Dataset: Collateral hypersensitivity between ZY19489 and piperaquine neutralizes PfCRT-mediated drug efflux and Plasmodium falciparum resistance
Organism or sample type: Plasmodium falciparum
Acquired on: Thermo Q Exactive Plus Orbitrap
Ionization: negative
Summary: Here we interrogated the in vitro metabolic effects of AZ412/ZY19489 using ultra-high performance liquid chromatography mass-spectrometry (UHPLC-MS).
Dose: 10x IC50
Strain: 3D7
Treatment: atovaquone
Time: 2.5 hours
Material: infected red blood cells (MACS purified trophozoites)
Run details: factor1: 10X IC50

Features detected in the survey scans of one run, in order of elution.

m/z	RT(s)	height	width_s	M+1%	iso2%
389.260	1319	6.0e4	7	-	-
465.348	1319	5.8e4	8	-	-
374.293	1319	5.3e4	5	-	-
590.469	1319	5.2e4	10	-	-
455.351	1320	2.6e5	8	28	-
431.306	1320	1.5e5	5	24	26
299.260	1320	1.3e5	6	-	-
514.380	1320	7.6e4	7	32	-
509.434	1320	7.5e4	13	-	-
462.349	1320	6.3e4	14	-	-
363.223	1321	1.0e5	5	-	-
317.213	1321	3.3e5	13	22	-
502.417	1321	5.3e4	20	-	-
498.357	1322	1.2e5	7	-	-
336.256	1322	9.6e4	6	-	-
561.408	1323	1.6e5	5	27	-
463.369	1323	6.2e4	6	-	-
823.766	1323	6.0e4	5	59	-
855.792	1324	4.4e5	4	50	15
877.774	1324	2.0e5	5	62	19
528.476	1324	1.8e5	10	-	-
503.426	1324	1.3e5	5	42	-
560.412	1324	1.1e5	6	-	-
493.402	1324	9.7e4	8	-	-
759.668	1324	9.6e4	6	60	-
485.352	1324	8.5e4	6	-	-
531.424	1324	7.8e4	6	-	-
604.419	1324	7.6e4	6	-	-
547.432	1324	6.6e4	7	-	-
321.245	1324	5.8e4	5	-	-
586.518	1324	5.2e4	8	-	-
625.339	1324	1.3e5	6	31	-
428.378	1324	6.3e4	4	-	-
758.501	1325	8.8e4	30	43	-
605.415	1325	6.6e4	6	-	-
428.379	1325	6.1e4	5	-	-
539.445	1325	6.0e4	15	-	-
470.434	1325	5.7e4	7	-	-
297.245	1325	1.8e5	6	17	-
427.410	1325	1.2e5	7	-	-
529.480	1325	5.7e4	10	-	-
343.298	1325	5.6e4	10	-	-
795.522	1326	1.1e5	35	43	-
387.325	1326	1.0e5	7	-	-
783.698	1326	7.7e4	4	54	-
568.508	1327	5.2e5	13	38	-
329.193	1327	5.8e4	5	-	-
391.276	1327	4.4e5	6	21	33
455.424	1327	2.7e5	7	28	-
517.441	1327	7.0e4	7	-	-
630.526	1328	7.4e4	12	41	-
481.403	1328	2.1e5	14	27	-
395.249	1328	1.8e5	6	23	-
401.304	1328	1.3e5	9	25	-
373.309	1328	1.2e5	7	20	-
414.289	1329	1.5e5	6	24	-
526.461	1330	5.0e5	18	34	5
458.354	1330	6.4e4	7	-	-
483.383	1330	4.0e5	8	28	-
482.399	1330	2.0e5	7	30	-
306.245	1330	9.5e4	6	-	-
365.283	1330	8.6e4	7	-	-
497.398	1331	2.3e5	8	27	-
444.347	1331	1.7e5	6	20	-
466.367	1331	1.5e5	7	26	-
571.447	1332	1.0e5	6	29	-
411.325	1333	3.5e5	8	25	-
269.250	1333	2.9e5	10	19	-
582.452	1333	9.2e4	11	36	-
492.408	1334	4.1e5	8	32	5
478.393	1334	1.9e5	8	29	-
311.297	1334	1.5e5	16	23	-
299.261	1334	1.3e5	6	18	-
441.409	1335	1.1e5	16	32	-
447.346	1335	2.0e5	6	24	-
380.263	1335	1.3e5	6	20	-
424.271	1335	7.8e4	5	-	-
469.404	1336	5.0e5	6	28	4
380.283	1336	1.4e5	11	27	-
445.359	1336	9.2e4	6	-	-
435.362	1337	9.7e4	6	30	-
510.419	1337	7.3e4	11	-	-
340.251	1337	4.9e5	6	21	-
472.378	1337	1.7e5	8	24	-
439.276	1337	1.2e5	6	-	-
570.525	1337	5.5e4	8	-	-
333.228	1338	1.8e5	6	15	-
288.224	1338	1.0e5	5	-	-
323.191	1338	8.7e4	6	-	-
332.232	1338	8.6e4	6	-	-
376.324	1338	6.4e4	10	-	-
468.383	1338	5.2e4	21	-	-
289.221	1338	4.1e5	6	15	-
309.206	1338	1.5e5	6	20	-
326.272	1338	1.1e5	7	18	-
454.356	1339	3.7e5	7	26	-
460.321	1339	1.0e5	6	27	-
430.331	1340	1.2e5	8	21	-
552.477	1340	7.1e4	10	36	-
470.443	1340	1.2e5	6	-	-
301.219	1341	9.3e4	6	-	-
531.457	1341	9.1e4	7	29	-
299.203	1342	3.3e5	6	23	-
447.339	1342	2.3e5	11	25	24
361.221	1342	9.1e4	6	-	-
495.347	1342	5.7e4	8	-	-
483.302	1342	6.9e4	6	-	-
339.303	1343	1.4e5	9	23	-
371.330	1343	7.8e4	8	-	-
464.341	1343	6.4e4	6	-	-
433.359	1344	5.6e4	8	-	-
341.282	1344	1.7e5	7	20	-
443.313	1345	1.2e5	6	22	-
399.306	1345	2.8e5	6	-	-
277.218	1345	2.5e5	6	19	-
398.309	1345	6.7e4	6	-	-
442.316	1345	6.0e4	6	-	-
387.325	1347	4.1e5	15	-	-
579.309	1347	2.5e5	6	32	-
649.250	1347	1.5e5	6	-	-
578.313	1347	1.3e5	6	-	-
327.303	1347	9.3e4	7	-	-
555.288	1347	1.5e5	6	-	-
947.577	1347	7.2e4	4	61	-
